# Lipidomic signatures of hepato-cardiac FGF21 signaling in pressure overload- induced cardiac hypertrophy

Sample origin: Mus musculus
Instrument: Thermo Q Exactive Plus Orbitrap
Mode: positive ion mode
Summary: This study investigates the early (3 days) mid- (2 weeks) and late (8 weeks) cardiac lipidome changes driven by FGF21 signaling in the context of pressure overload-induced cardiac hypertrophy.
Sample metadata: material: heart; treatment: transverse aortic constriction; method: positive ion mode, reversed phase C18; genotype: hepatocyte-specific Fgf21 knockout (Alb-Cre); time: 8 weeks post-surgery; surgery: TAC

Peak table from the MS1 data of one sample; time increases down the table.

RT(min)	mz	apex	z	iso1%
5.72	178.108	4.3e5	-	-
5.79	820.585	6.7e5	-	-
5.79	1033.734	5.2e5	-	-
5.85	226.120	8.3e5	-	-
5.85	201.764	6.6e5	-	-
5.89	764.559	9.5e5	-	-
5.89	1058.729	6.5e5	-	-
5.89	1027.723	6.5e5	1	77
5.89	1034.737	4.7e5	-	-
5.92	385.274	1.0e6	-	-
5.92	864.624	6.6e5	1	74
5.92	686.629	3.4e5	-	-
5.98	742.576	6.7e5	-	-
6.01	162.112	4.9e5	-	-
6.01	283.202	4.2e5	-	-
6.04	854.567	1.1e6	1	63
6.04	792.571	5.1e5	-	-
6.04	242.206	5.0e5	-	-
6.04	291.207	4.5e5	-	-
6.08	212.148	5.1e5	-	-
6.08	256.191	4.0e5	-	-
6.11	169.142	1.1e6	-	-
6.11	225.123	5.5e5	-	-
6.11	302.223	4.9e5	-	-
6.11	220.153	4.8e5	-	-
6.11	322.213	4.6e5	-	-
6.11	173.108	4.6e5	-	-
6.11	209.176	4.5e5	-	-
6.11	238.107	4.3e5	-	-
6.11	221.201	4.0e5	-	-
6.11	280.166	4.0e5	-	-
6.11	193.097	3.9e5	-	-
6.11	152.071	3.8e5	-	-
6.14	177.124	9.8e5	-	-
6.14	800.725	7.9e5	1	60
6.14	186.124	7.0e5	-	-
6.14	192.123	6.1e5	-	-
6.14	320.245	5.1e5	-	-
6.14	285.334	4.5e5	-	-
6.14	304.238	4.5e5	-	-
6.14	180.113	4.1e5	-	-
6.14	244.202	4.1e5	-	-
6.14	279.182	3.9e5	-	-
6.14	294.181	3.8e5	-	-
6.14	200.184	3.6e5	-	-
6.18	176.128	9.1e5	-	-
6.18	255.182	4.6e5	-	-
6.18	209.184	4.0e5	-	-
6.21	911.577	8.3e5	-	-
6.21	792.716	6.9e5	-	-
6.21	230.150	6.4e5	-	-
6.21	271.165	4.8e5	-	-
6.21	293.197	4.4e5	-	-
6.24	685.625	9.0e5	1	50
6.24	840.622	7.0e5	-	-
6.34	804.551	5.3e5	-	-
6.37	768.592	9.3e5	-	-
6.37	702.624	4.5e5	-	-
6.40	222.168	6.4e5	-	-
6.40	269.197	4.5e5	-	-
6.44	742.576	8.9e5	-	-
6.44	817.722	4.3e5	-	-
6.47	158.137	3.6e5	-	-
6.56	979.724	5.2e5	-	-
6.66	610.578	6.0e5	-	-
6.66	213.168	3.7e5	-	-
6.69	838.561	1.1e6	-	-
6.69	152.144	5.2e5	-	-
6.69	245.194	4.0e5	-	-
6.72	159.121	4.2e5	-	-
6.76	909.635	1.0e6	1	63
6.76	237.123	4.7e5	-	-
6.79	185.201	5.0e5	-	-
6.82	162.092	5.6e5	-	-
6.82	155.155	4.6e5	-	-
6.82	255.182	4.0e5	-	-
6.85	814.573	7.9e5	-	-
6.85	238.144	5.5e5	-	-
6.85	860.618	5.3e5	-	-
6.85	309.228	4.7e5	-	-
6.88	271.165	4.1e5	-	-
6.91	625.520	6.8e5	-	-
6.91	320.233	5.2e5	-	-
6.91	162.112	5.1e5	-	-
6.91	319.249	4.3e5	-	-
6.94	228.179	5.2e5	-	-
6.94	322.213	4.6e5	-	-
6.94	293.197	4.5e5	-	-
6.94	209.184	4.3e5	-	-
6.98	192.138	1.1e6	-	-
6.98	173.108	5.0e5	-	-
6.98	276.171	5.0e5	-	-
7.01	309.217	5.2e5	-	-
7.04	320.245	5.3e5	-	-
7.07	526.294	1.2e6	-	-
7.07	692.560	9.4e5	-	-
7.07	938.676	7.0e5	-	-
7.07	230.150	6.4e5	-	-
7.11	876.660	6.7e5	-	-
7.14	860.618	6.7e5	-	-
